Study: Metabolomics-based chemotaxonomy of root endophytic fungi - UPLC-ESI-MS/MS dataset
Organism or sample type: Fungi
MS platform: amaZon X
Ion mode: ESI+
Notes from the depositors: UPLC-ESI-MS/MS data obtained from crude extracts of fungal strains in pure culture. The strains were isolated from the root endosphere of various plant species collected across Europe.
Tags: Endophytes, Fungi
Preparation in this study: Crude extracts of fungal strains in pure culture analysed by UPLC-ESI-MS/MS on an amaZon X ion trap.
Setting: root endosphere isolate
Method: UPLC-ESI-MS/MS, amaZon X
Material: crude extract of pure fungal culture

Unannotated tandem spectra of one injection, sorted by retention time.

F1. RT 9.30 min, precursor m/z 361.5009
S (> 33 %) at m/z 311.191; 343.179; 325.175; 329.195; 293.142.
M (8–33 %) at m/z 283.176; 312.191; 301.182; 326.209; 344.170; 265.180; 189.194; 201.173; 294.183; 251.111; 191.132; 297.213.
W (≤ 8 %) at m/z 284.167; 275.165; 315.175; 173.134; 267.165.

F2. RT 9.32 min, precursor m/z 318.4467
S (> 33 %) at m/z 300.268; 282.277.
M (8–33 %) at m/z 301.136; 265.177; 299.105.
W (≤ 8 %) at m/z 264.268; 242.996; 281.157; 283.180; 120.104; 176.084; 270.260; 239.050; 259.133; 179.116; 177.022; 250.747; 175.087; 135.064; 252.226; 128.129; 289.084.

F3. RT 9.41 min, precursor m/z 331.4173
S (> 33 %) at m/z 313.198; 295.190.
M (8–33 %) at m/z 314.196; 189.196; 296.190.
W (≤ 8 %) at m/z 191.146; 277.162; 221.075; 253.122; 187.085; 267.150; 161.087; 235.122; 149.117; 147.140; 275.159; 223.150; 203.151; 239.086; 201.118; 190.145; 257.138.

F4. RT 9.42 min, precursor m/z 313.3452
S (> 33 %) at m/z 295.145.
M (8–33 %) at m/z 267.195; 277.190; 253.124; 296.174; 161.057; 271.117; 294.227; 189.143; 235.146.
W (≤ 8 %) at m/z 211.074; 187.097; 270.100; 191.096; 147.160; 199.165; 225.061; 239.135; 268.153; 121.069; 185.133; 145.104.

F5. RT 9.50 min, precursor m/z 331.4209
S (> 33 %) at m/z 313.180; 295.164.
M (8–33 %) at m/z 314.181; 189.169; 296.193; 277.148; 221.085.
W (≤ 8 %) at m/z 191.129; 201.111; 253.099; 109.126; 161.052; 203.122; 267.114; 235.062; 278.146; 239.146; 163.060; 223.139; 187.150; 149.044; 185.134.

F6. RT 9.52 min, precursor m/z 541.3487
S (> 33 %) at m/z 499.032; 513.026.
M (8–33 %) at m/z 513.993; 500.018; 485.021; 525.952; 500.990; 515.012.
W (≤ 8 %) at m/z 498.109; 486.051; 470.058; 526.995; 490.964; 522.952; 462.999; 481.008; 443.049; 471.074; 509.027; 472.016; 469.110; 453.946.

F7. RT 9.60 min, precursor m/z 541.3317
S (> 33 %) at m/z 499.025; 513.030.
M (8–33 %) at m/z 500.013; 513.995; 485.035; 523.006; 525.973.
W (≤ 8 %) at m/z 486.046; 501.006; 498.027; 524.033; 524.977; 271.047; 514.986; 487.058; 471.054; 526.901; 496.049; 469.998; 245.038; 469.101; 325.030.

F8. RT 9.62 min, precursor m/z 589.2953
S (> 33 %) at m/z 571.051; 572.035.
M (8–33 %) at m/z 557.042; 573.057.
W (≤ 8 %) at m/z 558.047; 543.088; 282.998; 561.111; 545.166; 299.046; 271.033; 559.072; 273.063; 511.023; 287.048; 539.083; 214.984; 544.071; 344.078; 562.008; 243.037; 569.983.

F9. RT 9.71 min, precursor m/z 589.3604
S (> 33 %) at m/z 571.038.
M (8–33 %) at m/z 572.055; 557.032; 570.155.
W (≤ 8 %) at m/z 573.164; 558.027; 243.017; 570.413; 544.071; 555.144; 543.142; 283.117; 561.061; 559.053; 298.959; 315.120; 529.023; 527.044; 552.107; 271.042; 527.975; 545.049.

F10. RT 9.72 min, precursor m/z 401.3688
S (> 33 %) at m/z 383.155; 357.160.
M (8–33 %) at m/z 193.044; 385.116; 384.117; 369.173; 367.139.
W (≤ 8 %) at m/z 244.000; 339.175; 327.112; 382.303; 341.113; 366.116; 351.259; 355.172; 271.084; 152.946; 309.190; 371.118; 340.168; 245.120; 331.001.

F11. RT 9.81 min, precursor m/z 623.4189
S (> 33 %) at m/z 423.164; 551.192; 569.193; 477.223; 495.219.
M (8–33 %) at m/z 369.109; 552.227; 424.170; 441.193; 570.153; 496.213.
W (≤ 8 %) at m/z 351.068; 605.136; 571.196; 405.164; 442.108; 478.253; 295.095; 604.261; 370.111; 241.194; 497.033.

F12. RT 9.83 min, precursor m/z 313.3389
S (> 33 %) at m/z 295.167.
M (8–33 %) at m/z 277.141; 267.223; 296.243; 253.089; 189.126; 235.082; 239.099; 294.175.
W (≤ 8 %) at m/z 145.152; 215.100; 211.076; 187.183; 225.065; 157.055; 201.122; 243.082; 161.013; 197.142; 293.123; 203.065; 147.040.

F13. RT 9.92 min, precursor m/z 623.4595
S (> 33 %) at m/z 423.215; 605.138; 275.014; 551.215; 369.104; 569.201; 497.007; 604.241; 485.022; 477.218; 495.139; 588.983; 276.050; 603.997.
M (8–33 %) at m/z 570.260; 606.003; 552.085; 607.175; 478.349; 587.087; 327.235; 441.092.

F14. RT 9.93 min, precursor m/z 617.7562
S (> 33 %) at m/z 599.178; 287.038; 601.210; 598.197.
M (8–33 %) at m/z 600.175; 581.200; 331.185; 582.191; 288.044; 425.027; 393.060; 583.152; 411.082; 580.169.
W (≤ 8 %) at m/z 555.195; 409.102; 201.100; 313.187; 554.117; 602.160; 394.042; 427.135.

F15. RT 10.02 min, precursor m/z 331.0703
S (> 33 %) at m/z 313.169; 295.167.
M (8–33 %) at m/z 311.228; 203.155; 201.122; 314.192; 296.157; 189.140; 277.128.
W (≤ 8 %) at m/z 191.158; 312.247; 253.185; 235.125; 221.135; 147.085; 267.182; 187.167; 275.140; 257.115; 109.132; 223.073; 239.120.

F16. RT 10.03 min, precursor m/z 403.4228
S (> 33 %) at m/z 359.227; 329.273; 311.237.
M (8–33 %) at m/z 312.293; 360.188; 330.255; 341.253; 385.155; 384.203.
W (≤ 8 %) at m/z 329.989; 323.227; 386.173; 342.289; 149.083; 371.204; 367.063; 324.318; 241.224; 358.215; 255.178; 207.066; 282.300.

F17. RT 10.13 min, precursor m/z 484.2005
S (> 33 %) at m/z 198.088; 287.014; 210.053; 154.014.
M (8–33 %) at m/z 286.045; 466.076; 180.108; 287.993; 199.091; 467.104; 257.043.
W (≤ 8 %) at m/z 196.030; 211.022; 153.145; 155.049; 168.069; 442.054; 440.117; 181.053; 313.384; 464.054; 364.966.

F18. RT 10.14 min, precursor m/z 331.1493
S (> 33 %) at m/z 313.170; 295.189; 311.205.
M (8–33 %) at m/z 189.124; 201.101; 203.146; 312.212; 293.188; 314.136; 191.113; 277.159; 296.193; 221.053.
W (≤ 8 %) at m/z 235.146; 187.088; 273.130; 287.104; 247.139; 161.125; 147.059; 275.091; 251.128.

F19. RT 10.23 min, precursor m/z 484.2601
S (> 33 %) at m/z 198.073; 286.988; 210.067; 154.015.
M (8–33 %) at m/z 349.235; 466.053; 286.024; 313.270; 288.005; 180.065; 467.120; 199.104; 350.320; 168.043; 465.205.
W (≤ 8 %) at m/z 371.142; 153.143; 257.985; 155.054; 441.149; 449.135; 196.126.

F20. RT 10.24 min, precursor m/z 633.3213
S (> 33 %) at m/z 615.187; 395.025; 413.035.
M (8–33 %) at m/z 616.158; 387.078; 369.084; 597.119; 396.081; 614.189; 203.157; 617.168; 598.122; 377.035; 553.209.
W (≤ 8 %) at m/z 579.271; 351.064; 551.100; 367.013; 295.324; 535.245; 388.081; 414.081.

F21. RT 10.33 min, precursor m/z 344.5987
S (> 33 %) at m/z 120.127; 327.226; 102.127; 325.201; 311.169; 245.057; 313.159; 300.248; 283.225.
M (8–33 %) at m/z 328.174; 295.174; 159.067; 253.178; 285.242; 298.271; 213.075; 144.960; 223.182; 293.143; 121.083; 175.161; 271.076.

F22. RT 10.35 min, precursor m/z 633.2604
S (> 33 %) at m/z 615.132; 597.127.
M (8–33 %) at m/z 395.034; 616.172; 614.141; 520.311; 413.040; 617.282; 598.133; 387.040; 613.099; 579.143; 273.065.
W (≤ 8 %) at m/z 407.206; 369.093; 203.107; 361.110; 431.109; 605.363; 343.200; 553.249; 521.320.

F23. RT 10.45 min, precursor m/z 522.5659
S (> 33 %) at m/z 184.042; 504.364.
M (8–33 %) at m/z 505.331; 185.085.
W (≤ 8 %) at m/z 506.346; 509.985; 235.116; 513.022; 393.148; 499.237.

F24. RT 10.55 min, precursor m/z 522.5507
S (> 33 %) at m/z 504.331; 184.062; 315.110.
M (8–33 %) at m/z 505.258; 503.024.
W (≤ 8 %) at m/z 380.181; 482.030; 233.042; 316.148; 365.097; 266.129; 503.208; 506.192; 395.282; 185.031; 406.143; 511.741; 373.111; 416.178; 387.929; 507.746; 449.275.

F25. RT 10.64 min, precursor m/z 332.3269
S (> 33 %) at m/z 240.234.
M (8–33 %) at m/z 313.146; 241.249; 295.164.
W (≤ 8 %) at m/z 314.172; 296.274; 191.162; 189.172; 223.160; 275.165; 109.134; 161.064; 203.100; 221.059.

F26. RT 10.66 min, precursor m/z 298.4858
S (> 33 %) at m/z 280.042; 180.034.
M (8–33 %) at m/z 281.164.
W (≤ 8 %) at m/z 219.151; 278.959; 252.096; 279.193; 215.022; 153.016; 280.790; 181.053; 148.052; 282.908; 147.168; 271.303; 195.053; 288.740; 123.012; 217.865; 127.115; 186.178; 196.178.

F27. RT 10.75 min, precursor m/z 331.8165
S (> 33 %) at m/z 313.204; 295.170.
M (8–33 %) at m/z 314.188; 189.151; 296.175; 277.180.
W (≤ 8 %) at m/z 191.131; 203.153; 240.234; 235.153; 253.219; 221.081; 187.164; 223.074; 267.195; 161.087; 147.087; 278.175; 121.130; 109.139; 275.107; 201.158.

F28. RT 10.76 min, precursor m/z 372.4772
S (> 33 %) at m/z 354.271; 310.285; 283.274; 300.277.
M (8–33 %) at m/z 116.116; 311.322; 284.230; 355.301; 282.201; 353.366; 301.253.
W (≤ 8 %) at m/z 311.048; 117.155; 336.343; 231.111; 226.157; 136.144; 250.022; 295.258; 207.242; 313.215; 354.883.

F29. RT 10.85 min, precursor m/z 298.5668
S (> 33 %) at m/z 279.174; 280.033; 180.052; 280.878.
M (8–33 %) at m/z 280.213; 134.034; 177.116; 268.178; 190.897; 133.022; 174.084; 262.171.
W (≤ 8 %) at m/z 278.155; 180.803; 217.928; 211.115; 165.209; 283.210; 152.960; 209.053; 270.182; 281.258.

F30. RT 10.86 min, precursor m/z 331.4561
S (> 33 %) at m/z 313.179; 295.189.
M (8–33 %) at m/z 314.137; 189.140; 296.191; 191.157.
W (≤ 8 %) at m/z 221.069; 277.145; 223.136; 187.148; 240.219; 253.100; 267.191; 203.188; 109.141; 107.025; 257.162; 235.159; 211.039; 239.124; 199.110; 201.102.
